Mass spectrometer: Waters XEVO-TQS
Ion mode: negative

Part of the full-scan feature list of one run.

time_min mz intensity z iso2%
4.79 820.593 1.5e7 - -
5.14 203.646 2.7e7 - -
5.23 205.823 2.7e7 - -
5.31 114.464 1.5e7 - -
5.31 216.771 1.4e7 - -
5.36 203.710 2.3e7 - -
5.36 204.095 2.1e7 - -
5.36 203.518 2.0e7 - -
5.36 206.143 1.8e7 - -
5.36 115.232 1.7e7 - -
5.36 216.963 1.5e7 - -
5.40 203.966 2.9e7 - -
5.40 203.838 2.6e7 - -
5.40 205.695 2.5e7 - -
5.40 205.887 2.5e7 - -
5.40 205.631 2.1e7 - -
5.40 203.582 2.1e7 - -
5.40 205.567 2.0e7 - -
5.40 205.503 2.0e7 - -
5.40 204.159 1.8e7 - -
5.40 217.027 1.6e7 - -
5.45 216.899 1.6e7 - -
5.58 115.104 2.7e7 - -
5.62 115.168 2.4e7 - -
5.89 114.912 3.0e7 - -
5.93 203.774 3.0e7 - -
5.93 203.902 2.5e7 - -
5.93 204.030 2.5e7 - -
5.93 205.759 2.4e7 - -
5.93 203.454 2.1e7 - -
5.93 206.079 2.0e7 - -
5.97 115.040 2.9e7 - -
5.97 114.848 2.8e7 - -
5.97 114.656 2.4e7 - -
5.97 205.951 2.4e7 - -
5.97 114.592 2.4e7 - -
5.97 205.439 1.7e7 - -
5.97 203.390 1.7e7 - -
6.02 114.784 2.9e7 - -
6.02 114.720 2.6e7 - -
